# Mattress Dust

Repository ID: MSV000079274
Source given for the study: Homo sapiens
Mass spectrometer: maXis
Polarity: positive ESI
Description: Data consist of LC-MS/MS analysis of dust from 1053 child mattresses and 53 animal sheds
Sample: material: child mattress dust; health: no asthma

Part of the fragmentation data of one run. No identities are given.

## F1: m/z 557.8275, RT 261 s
133.0874;999
144.0773;509
166.0932;438
177.1139;309
188.1036;482
240.1123;197
277.0972;168
435.2272;206

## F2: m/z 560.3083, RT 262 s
133.0827;77
144.0766;69
166.0900;53
177.1129;57
188.1042;58
557.3006;70
558.3020;42
560.3062;999

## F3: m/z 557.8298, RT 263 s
133.0854;999
144.0776;964
166.0872;686

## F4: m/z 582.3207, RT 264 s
133.0874;71
144.0795;20
166.0927;41
177.1136;59
210.1160;26
262.1226;23
579.3069;61
579.8044;37
580.3043;19
582.3206;999

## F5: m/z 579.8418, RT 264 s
133.0877;999
134.0879;273
144.0765;899
166.0902;480
177.1129;786
188.1068;368
210.1163;257

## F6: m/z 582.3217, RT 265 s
133.0871;81
144.0786;40
166.0871;51
177.1095;60
579.8313;60
582.3250;999

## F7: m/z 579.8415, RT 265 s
166.0858;668
177.1144;999

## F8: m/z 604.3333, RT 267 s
133.0869;56
144.0765;63
166.0908;24
177.1124;38
188.1022;22
601.3301;35
604.3316;999

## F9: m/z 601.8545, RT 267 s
133.0884;827
144.0795;999
166.0900;437
177.1123;468
210.1102;236
221.1366;295

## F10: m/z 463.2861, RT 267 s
461.2637;49
463.2877;999

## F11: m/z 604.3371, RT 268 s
133.0856;133
144.0775;66
177.1147;117
188.1051;81
604.3326;999

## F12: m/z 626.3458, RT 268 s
133.0865;21
144.0772;56
166.0884;37
177.1148;53
188.1029;49
265.1671;26
623.3354;22
623.8400;21
624.3420;32
626.3477;999

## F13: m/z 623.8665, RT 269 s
89.0599;467
133.0868;965
144.0786;999
166.0958;555
177.1133;843
188.1047;437
221.1382;638
331.1750;414
611.3099;460

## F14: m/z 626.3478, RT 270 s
133.0861;62
144.0772;42
177.1102;62
623.3416;55
626.3482;999

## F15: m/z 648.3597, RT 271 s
133.0874;106
144.0767;88
166.0925;44
221.1307;33
232.1276;36
645.3421;64
645.8468;44
648.3581;999

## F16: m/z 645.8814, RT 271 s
133.0871;883
144.0791;844
166.0881;435
177.1135;999
188.1022;441
210.1148;334
221.1414;480
525.2836;322

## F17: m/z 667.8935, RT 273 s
133.0887;660
144.0763;999
166.0889;558
177.1129;674
188.1001;633
199.0947;294
210.1167;322
221.1357;405

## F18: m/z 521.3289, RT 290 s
519.2742;47
521.3278;999

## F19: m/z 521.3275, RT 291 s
519.2695;69
521.3264;999

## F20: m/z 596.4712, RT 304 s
593.3456;111
594.3467;90
596.4716;999

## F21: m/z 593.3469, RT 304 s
593.3480;999

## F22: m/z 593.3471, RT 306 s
133.0865;101
177.1107;247
593.3464;999

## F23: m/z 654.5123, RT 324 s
653.3506;29
654.5123;999

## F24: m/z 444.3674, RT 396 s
99.0456;131
109.1014;79
133.1031;55
245.2259;75
263.2373;67
264.2402;70
307.2631;999
308.2662;274
325.2725;229
444.3672;585

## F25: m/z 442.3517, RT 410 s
99.0452;77
102.0947;65
109.1011;74
147.1217;61
169.1603;105
183.1369;61
323.2587;999
324.2592;207
325.2731;157
442.3533;227

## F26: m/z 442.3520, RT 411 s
107.0860;25
153.1280;127
197.1533;55
225.1556;35
233.2279;32
251.2375;40
323.2579;999
324.2607;205
325.2659;31
442.3492;227

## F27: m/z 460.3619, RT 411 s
155.1077;94
211.1330;999
212.1351;119
218.1384;63
330.2275;646
331.2302;176
337.1163;60
355.1241;90
391.1445;110
460.3616;143

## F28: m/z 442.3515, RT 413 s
109.1014;46
135.1164;45
153.1282;103
251.2468;48
323.2573;999
324.2603;159
325.2687;173
326.2771;87
442.3463;156

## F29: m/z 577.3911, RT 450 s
577.3895;999

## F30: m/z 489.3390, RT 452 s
307.2625;30
365.1476;89
383.1532;76
384.1534;32
401.1694;57
402.1709;30
419.1770;118
489.3396;999

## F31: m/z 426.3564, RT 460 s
95.0868;61
97.1031;23
105.0706;22
109.1004;62
147.1177;30
307.2625;999
308.2663;212
309.2679;25
419.1694;24
426.3560;216

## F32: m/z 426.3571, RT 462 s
109.1038;49
119.0864;28
121.1022;26
123.1166;35
135.1157;25
137.1344;45
307.2628;999
308.2645;243
322.3094;32
426.3560;159

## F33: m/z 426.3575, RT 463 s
95.0858;80
99.0471;39
109.1017;67
151.1513;28
307.2629;999
308.2658;264
309.2697;41
322.3092;357
323.3116;83
426.3577;161

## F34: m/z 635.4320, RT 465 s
488.4220;49
635.4316;999

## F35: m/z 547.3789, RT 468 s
133.0869;56
257.2457;55
268.3032;79
451.3682;102
545.3821;63
547.3804;999

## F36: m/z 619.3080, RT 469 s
499.3601;47
500.3621;23
539.3379;23
619.3079;999

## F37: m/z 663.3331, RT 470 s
543.3870;49
561.3816;20
661.4532;28
663.3339;999

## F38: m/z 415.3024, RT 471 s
233.0716;14
268.3002;194
281.2479;118
282.2503;22
295.2616;169
296.2667;56
297.2740;12
415.3022;999

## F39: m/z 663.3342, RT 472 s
193.0503;44
543.3865;62
544.3926;43
661.4475;51
663.3352;999

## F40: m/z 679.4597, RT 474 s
133.0861;19
679.4597;999

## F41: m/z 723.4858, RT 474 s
721.3939;42
723.4844;999

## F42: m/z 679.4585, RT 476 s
679.2975;53
679.4558;999

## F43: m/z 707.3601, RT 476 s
587.4077;53
705.4879;56
707.3604;999

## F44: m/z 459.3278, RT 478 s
268.2982;49
283.2620;117
459.3283;999

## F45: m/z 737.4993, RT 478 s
133.0821;47
737.5018;999

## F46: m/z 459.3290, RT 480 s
268.2610;14
283.2648;12
354.3373;120
355.3369;27
397.1682;16
457.3037;15
459.3284;999

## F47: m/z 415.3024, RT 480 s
132.1031;36
147.0448;23
159.1119;14
283.2604;16
295.2621;77
296.2595;28
309.2789;43
354.3354;120
355.3416;37
415.3023;999

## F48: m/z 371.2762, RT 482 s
106.0898;140
309.2777;336
310.3094;813
311.3088;174
354.3332;267
355.3432;69
369.3493;49
371.2771;999

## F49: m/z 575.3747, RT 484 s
573.3834;150
575.3736;999

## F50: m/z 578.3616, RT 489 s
133.0863;87
144.0799;71
166.0949;89
177.1126;104
289.1549;62
333.1891;90
377.2109;74
575.3831;167
576.3869;83
578.3616;999

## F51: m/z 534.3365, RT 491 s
133.0895;94
144.0771;71
166.0910;34
177.1114;67
289.1635;34
333.1870;32
531.3463;33
531.8323;41
532.3841;32
534.3362;999

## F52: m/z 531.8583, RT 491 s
102.0680;419
133.0878;965
144.0775;867
166.0912;887
177.1113;901
289.1654;574
333.1898;999
377.2129;800
525.2794;450
529.3642;825

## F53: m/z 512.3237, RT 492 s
133.0863;57
144.0773;42
177.1128;43
221.1373;25
289.1629;40
333.1897;29
433.2414;26
509.3167;47
509.8194;39
512.3228;999

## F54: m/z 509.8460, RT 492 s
133.0865;70
144.0787;43
177.1117;48
221.1400;31
289.1590;46
333.1860;48
419.2203;39
421.2243;48
507.3278;999
508.3315;425

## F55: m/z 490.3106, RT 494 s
133.0880;47
144.0778;47
177.1145;80
289.1614;37
333.1863;46
377.2107;50
481.2601;40
487.2992;33
487.3535;53
490.3096;999

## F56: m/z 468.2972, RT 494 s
133.0874;39
144.0752;53
166.0897;40
177.1144;70
289.1618;36
333.1885;75
377.2115;37
465.2977;64
465.7912;50
468.2966;999

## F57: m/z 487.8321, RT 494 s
133.0858;558
144.0757;494
177.1134;999
188.1065;357
289.1634;388
333.1861;439
419.2313;404
421.2415;336
481.2661;415
485.3460;449

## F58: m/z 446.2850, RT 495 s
133.0865;81
189.0475;34
289.1620;43
333.1888;64
377.2109;35
443.2755;48
443.3310;53
443.7751;46
444.3343;48
446.2831;999

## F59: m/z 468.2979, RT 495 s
133.0871;38
144.0762;46
177.1163;59
333.1838;52
377.2177;33
465.3022;98
465.7827;54
468.2964;999

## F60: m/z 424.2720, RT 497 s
177.1139;81
277.0958;57
309.2789;999
333.1853;59
383.1778;67
385.1784;55
421.2607;73
421.7682;126
422.2682;58
424.2689;607

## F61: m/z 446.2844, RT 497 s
177.1108;99
333.1835;70
377.2109;60
443.2646;60
443.3328;228
443.7779;76
444.2778;79
444.3351;178
446.2820;999

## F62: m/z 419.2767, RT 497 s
142.0625;31
233.0714;39
293.1353;68
297.2780;427
298.2819;336
299.2876;37
415.1851;26
416.3726;25
417.3742;44
419.2764;999

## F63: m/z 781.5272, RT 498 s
135.0933;7
781.5248;999

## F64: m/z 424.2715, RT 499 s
189.0432;24
309.2788;244
310.2803;28
324.3253;999
325.3288;48
385.1741;34
424.2683;101

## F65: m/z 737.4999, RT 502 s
650.4460;25
737.4992;999

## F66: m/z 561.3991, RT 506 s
561.3992;999

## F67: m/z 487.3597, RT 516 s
296.3310;145
297.3337;12
309.2781;10
311.2952;20
340.3580;8
409.2157;8
430.3912;11
485.3851;9
487.3600;999

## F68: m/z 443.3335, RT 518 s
296.3317;86
297.3271;10
309.2787;207
310.2818;47
311.2840;17
323.2915;24
340.3511;10
443.3334;999

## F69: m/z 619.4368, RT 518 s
619.4378;999

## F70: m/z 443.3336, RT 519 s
296.3312;34
309.2793;130
310.2815;19
323.2943;22
324.2948;12
443.3333;999

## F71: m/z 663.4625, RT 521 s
661.4857;22
663.4629;999

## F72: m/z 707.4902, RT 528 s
283.2654;17
707.4896;999

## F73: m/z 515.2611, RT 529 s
142.9377;102
395.3164;70
513.3515;51
515.2620;999

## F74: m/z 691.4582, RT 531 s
255.2272;20
691.4601;999

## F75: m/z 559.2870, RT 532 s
177.1147;79
283.2655;49
311.2900;58
439.3415;78
559.2875;999

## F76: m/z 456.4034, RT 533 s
135.1168;48
337.3098;999
338.3129;242
339.3143;50
456.4040;147

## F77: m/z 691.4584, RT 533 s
689.4427;48
691.4594;999

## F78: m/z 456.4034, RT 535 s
308.3011;37
337.3096;999
338.3133;227
339.3127;70
456.4037;206

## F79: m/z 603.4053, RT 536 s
177.1109;24
255.2395;21
256.2354;20
283.2626;30
375.1959;21
601.3876;36
603.4055;999

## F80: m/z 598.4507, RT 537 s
177.1107;62
243.1588;127
255.2318;999
256.2361;162
257.2464;50
283.2622;103

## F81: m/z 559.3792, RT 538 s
283.2644;65
284.2622;30
557.3575;82
559.3791;999

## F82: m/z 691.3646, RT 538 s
283.2656;79
571.4170;55
691.3657;999

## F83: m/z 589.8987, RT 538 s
133.0852;999
144.0771;734
177.1165;751
215.1262;729
333.1848;815
377.2116;576

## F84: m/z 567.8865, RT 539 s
133.0875;999
144.0777;874
177.1104;894
188.1007;813
221.1354;390
375.1935;356
377.2122;450
419.2269;393
421.2409;410
551.2922;383

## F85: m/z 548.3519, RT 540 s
133.0848;66
144.0744;70
166.0899;33
177.1146;68
221.1389;36
333.1863;49
377.2120;74
545.3998;94
546.3970;76
548.3513;999

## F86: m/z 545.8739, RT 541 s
133.0862;882
144.0780;872
166.0910;398
177.1127;999
188.1081;521
221.1386;501
333.1866;563
377.2155;530
419.2266;261
525.2944;272

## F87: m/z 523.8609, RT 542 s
124.0792;323
133.0877;999
144.0784;878
166.0911;483
177.1108;688
221.1410;440
333.1893;571
377.2138;532
413.2843;336
502.3271;321

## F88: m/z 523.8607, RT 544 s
133.0892;713
144.0752;628
166.0915;775
177.1125;999
289.1606;529
333.1853;540
377.2130;518

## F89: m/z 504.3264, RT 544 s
133.0875;112
144.0768;78
166.0914;50
177.1133;45
333.1877;86
377.2109;54
501.3193;70
501.3750;146
502.3759;153
504.3265;999

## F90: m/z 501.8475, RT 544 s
133.0857;999
144.0769;960
166.0913;399
177.1129;609
309.2779;714
310.2873;366
333.1861;427
377.2141;717
437.2314;394
481.2696;589

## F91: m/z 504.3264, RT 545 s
133.0872;74
144.0773;80
177.1123;49
310.2738;47
333.1889;68
377.2133;63
501.3725;110
501.8173;51
502.3799;100
504.3246;999

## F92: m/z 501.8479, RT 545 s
133.0870;999
144.0766;564
166.0896;418
177.1133;987
188.1004;450
309.2782;738
334.1914;497
377.2145;564
457.3140;301
499.3622;285

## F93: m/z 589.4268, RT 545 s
201.1130;81
311.2952;120
312.3001;50
586.4729;51
589.4274;999

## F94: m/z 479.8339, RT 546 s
133.0865;999
144.0789;531
166.0917;685
177.1127;867
221.1367;279
289.1629;457
333.1883;406
377.2130;580
399.2633;241
419.2235;379

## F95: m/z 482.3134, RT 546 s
144.0783;54
177.1140;62
221.1409;46
289.1594;38
333.1920;36
377.2138;42
457.3033;34
479.2953;39
479.8090;32
482.3129;999

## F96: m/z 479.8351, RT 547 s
133.0855;999
144.0776;372
166.0900;460
177.1137;372
221.1404;281
289.1638;378
333.1879;458
377.2149;627
419.2175;228
421.2396;205

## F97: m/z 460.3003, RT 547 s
133.0877;81
177.1123;88
289.1545;48
324.3282;47
333.1862;56
334.1927;53
339.3300;59
375.2078;60
437.2383;50
460.2989;999

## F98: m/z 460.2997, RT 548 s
133.0863;74
144.0800;71
166.0935;66
177.1111;51
289.1630;64
333.1899;64
377.2120;49
457.2939;53
457.7842;45
460.2996;999

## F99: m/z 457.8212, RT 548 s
133.0867;793
144.0778;772
177.1110;999
289.1600;442
324.3334;413
333.1903;988
337.3083;637
339.3296;566
377.2137;684
437.2290;646

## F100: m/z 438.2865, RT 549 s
413.7686;95
435.2876;85
435.7787;107
438.2848;999

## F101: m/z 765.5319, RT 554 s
765.5315;999

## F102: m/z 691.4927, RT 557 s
691.4948;999

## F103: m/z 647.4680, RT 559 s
644.4457;21
647.4681;999

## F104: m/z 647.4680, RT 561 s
644.4570;14
647.4703;999

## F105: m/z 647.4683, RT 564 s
133.0871;96
144.0753;58
166.0880;92
333.1841;61
472.3217;48
644.4670;111
645.4706;52
647.4659;999

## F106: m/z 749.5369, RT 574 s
749.5348;999

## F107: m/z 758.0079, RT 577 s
133.0878;717
144.0780;551
166.0923;889
175.1007;235
177.1142;999
178.1134;256
188.1043;677
276.1533;224
333.1864;372
377.2143;306

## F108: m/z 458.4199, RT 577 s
310.3106;22
339.3263;999
340.3287;330
341.3311;30
458.4190;132

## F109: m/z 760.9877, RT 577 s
133.0876;62
144.0771;79
177.1135;54
184.0707;54
188.0999;57
210.1160;47
333.1838;62
377.2132;76
757.9998;43
760.9893;999

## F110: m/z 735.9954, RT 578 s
102.0654;278
133.0877;852
144.0766;447
166.0883;459
177.1133;999
188.1050;289
221.1429;301
232.1287;426
333.1903;305
421.2438;308

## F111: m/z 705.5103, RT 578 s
188.1058;15
705.5077;999

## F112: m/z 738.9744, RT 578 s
97.1041;34
133.0871;58
144.0780;54
166.0917;69
177.1123;41
188.1021;58
210.1161;40
333.1893;46
377.2127;46
738.9745;999

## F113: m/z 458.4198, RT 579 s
325.3104;27
339.3255;999
340.3284;228
341.3330;29
458.4182;115

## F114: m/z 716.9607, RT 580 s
133.0868;43
144.0781;52
166.0893;39
177.1140;65
178.1148;28
188.1032;25
289.1621;20
333.1881;62
377.2149;36
716.9593;999

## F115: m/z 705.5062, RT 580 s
124.0810;70
144.0794;63
377.2119;73
702.4191;91
702.5118;51
702.9200;69
705.5095;999

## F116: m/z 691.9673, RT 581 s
133.0867;999
144.0768;813
166.0909;521
177.1128;763
210.1174;398
221.1373;281
333.1830;281
377.2106;202
421.2381;254
455.3367;203

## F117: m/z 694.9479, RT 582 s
117.0933;31
133.0864;120
144.0775;63
166.0918;71
177.1120;39
188.1019;49
333.1898;51
377.2149;47
419.2275;32
694.9465;999

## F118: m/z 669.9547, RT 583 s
102.0674;228
133.0865;980
144.0752;574
166.0908;535
177.1128;999
188.1026;425
221.1437;274
333.1867;428
377.2108;516
427.3011;211
